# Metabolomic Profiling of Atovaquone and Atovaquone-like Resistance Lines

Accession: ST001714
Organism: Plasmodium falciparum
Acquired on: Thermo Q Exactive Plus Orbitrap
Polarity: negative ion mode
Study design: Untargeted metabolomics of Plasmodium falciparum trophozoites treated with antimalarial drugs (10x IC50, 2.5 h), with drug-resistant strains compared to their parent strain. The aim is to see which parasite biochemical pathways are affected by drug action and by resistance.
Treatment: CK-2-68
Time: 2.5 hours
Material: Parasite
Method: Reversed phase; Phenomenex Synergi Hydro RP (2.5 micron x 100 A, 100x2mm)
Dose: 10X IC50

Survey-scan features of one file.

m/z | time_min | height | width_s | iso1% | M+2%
529.422 | 17.85 | 2.4e5 | 11 | 34 | -
272.187 | 17.86 | 6.0e5 | 8 | 15 | -
316.213 | 17.86 | 5.5e5 | 6 | 17 | -
471.344 | 17.86 | 4.3e5 | 5 | 24 | -
274.166 | 17.86 | 4.3e5 | 6 | 14 | -
282.172 | 17.86 | 4.0e5 | 24 | - | -
565.459 | 17.86 | 3.6e5 | 5 | 33 | -
297.182 | 17.86 | 2.6e5 | 10 | - | -
388.271 | 17.86 | 2.2e5 | 6 | 24 | -
275.187 | 17.86 | 1.9e5 | 8 | 16 | -
264.137 | 17.86 | 1.8e5 | 5 | - | -
295.203 | 17.86 | 1.4e5 | 12 | 17 | -
523.375 | 17.86 | 9.7e4 | 5 | - | -
316.169 | 17.87 | 1.1e5 | 5 | - | -
454.329 | 17.87 | 1.0e5 | 5 | - | -
279.208 | 17.88 | 1.6e5 | 6 | 19 | -
355.260 | 17.88 | 1.3e5 | 9 | 25 | -
368.244 | 17.88 | 9.2e4 | 5 | - | -
315.229 | 17.89 | 1.5e5 | 9 | 18 | -
533.393 | 17.91 | 1.8e5 | 12 | 28 | -
452.314 | 17.91 | 1.4e5 | 8 | - | -
453.442 | 17.91 | 1.0e5 | 10 | - | -
390.151 | 17.91 | 9.3e4 | 17 | - | -
439.318 | 17.91 | 3.3e5 | 6 | 27 | -
595.444 | 17.91 | 1.5e5 | 6 | 44 | -
294.132 | 17.91 | 1.0e5 | 27 | - | -
568.470 | 17.92 | 1.7e5 | 7 | 31 | -
434.303 | 17.93 | 5.6e5 | 7 | 22 | -
469.292 | 17.93 | 5.0e5 | 7 | 25 | -
385.271 | 17.93 | 2.8e5 | 15 | 25 | -
284.151 | 17.93 | 1.9e5 | 7 | 15 | -
526.386 | 17.93 | 1.7e5 | 16 | 31 | -
539.334 | 17.93 | 1.6e5 | 9 | 25 | -
290.158 | 17.93 | 1.4e5 | 12 | - | -
484.339 | 17.93 | 1.3e5 | 17 | - | -
580.433 | 17.93 | 1.2e5 | 8 | 30 | -
506.360 | 17.93 | 1.1e5 | 6 | 30 | -
500.334 | 17.93 | 9.7e4 | 8 | - | -
638.512 | 17.93 | 9.2e4 | 6 | 30 | -
386.255 | 17.94 | 5.1e5 | 13 | 21 | -
324.122 | 17.94 | 2.8e5 | 7 | 13 | -
509.360 | 17.94 | 2.6e5 | 16 | - | -
436.319 | 17.94 | 2.4e5 | 10 | 28 | -
253.192 | 17.94 | 2.1e5 | 9 | 15 | -
322.133 | 17.94 | 1.7e5 | 13 | 14 | -
262.121 | 17.94 | 1.6e5 | 10 | 16 | 31
497.323 | 17.94 | 1.6e5 | 16 | 27 | -
527.370 | 17.94 | 1.4e5 | 16 | - | -
292.154 | 17.94 | 1.2e5 | 9 | - | -
261.171 | 17.94 | 1.1e5 | 14 | - | -
441.298 | 17.94 | 1.0e5 | 22 | - | -
524.286 | 17.94 | 9.1e4 | 8 | 36 | -
525.354 | 17.95 | 5.1e5 | 12 | 29 | -
566.454 | 17.95 | 1.6e5 | 17 | 37 | -
413.268 | 17.95 | 1.5e5 | 5 | - | -
439.282 | 17.95 | 1.4e5 | 14 | - | -
973.548 | 17.95 | 1.2e5 | 7 | 57 | 25
311.123 | 17.95 | 1.1e5 | 6 | - | -
436.220 | 17.95 | 9.5e4 | 16 | - | -
457.328 | 17.96 | 4.6e5 | 9 | 27 | 6
480.344 | 17.96 | 1.8e5 | 6 | 33 | -
511.339 | 17.96 | 1.7e5 | 14 | 25 | -
284.104 | 17.96 | 1.3e5 | 7 | - | -
481.292 | 17.96 | 9.7e4 | 9 | 34 | -
298.943 | 17.97 | 3.0e5 | 5 | - | -
524.370 | 17.97 | 2.9e5 | 16 | 32 | -
300.182 | 17.97 | 2.8e5 | 15 | 17 | -
272.150 | 17.98 | 3.1e5 | 6 | 19 | -
523.339 | 17.98 | 3.1e5 | 13 | 31 | -
540.365 | 17.98 | 2.2e5 | 10 | 36 | -
328.177 | 17.98 | 1.7e5 | 14 | - | -
538.349 | 17.98 | 1.6e5 | 8 | - | -
498.355 | 17.98 | 1.0e5 | 10 | 34 | -
470.324 | 17.99 | 4.0e5 | 13 | 26 | -
529.348 | 17.99 | 9.4e4 | 12 | 28 | -
471.308 | 18.00 | 7.0e5 | 7 | 27 | 4
485.323 | 18.00 | 5.9e5 | 7 | 27 | -
485.340 | 18.00 | 2.1e5 | 9 | 26 | -
482.360 | 18.01 | 1.2e5 | 14 | 29 | -
427.281 | 18.01 | 9.4e4 | 9 | - | -
294.171 | 18.02 | 3.2e5 | 8 | 17 | -
260.150 | 18.02 | 1.6e5 | 14 | 14 | -
330.177 | 18.02 | 1.1e5 | 15 | - | -
521.323 | 18.02 | 1.1e5 | 9 | 27 | -
452.266 | 18.03 | 4.1e5 | 6 | - | -
345.281 | 18.03 | 2.1e5 | 8 | - | -
510.391 | 18.03 | 1.5e5 | 13 | 32 | -
256.228 | 18.03 | 1.3e5 | 8 | 17 | -
332.176 | 18.03 | 9.2e4 | 14 | - | -
303.193 | 18.04 | 1.3e5 | 9 | - | -
366.263 | 18.05 | 2.3e5 | 9 | 20 | -
533.394 | 18.05 | 1.9e5 | 8 | - | -
343.260 | 18.06 | 2.7e5 | 8 | - | -
497.360 | 18.09 | 2.1e5 | 10 | 25 | -
495.344 | 18.09 | 1.6e5 | 16 | - | -
499.449 | 18.09 | 1.5e5 | 6 | 30 | -
512.371 | 18.09 | 1.5e5 | 9 | 31 | -
538.386 | 18.10 | 1.1e5 | 8 | - | -
455.350 | 18.11 | 4.8e5 | 4 | 25 | -
489.295 | 18.11 | 3.4e5 | 5 | 26 | -
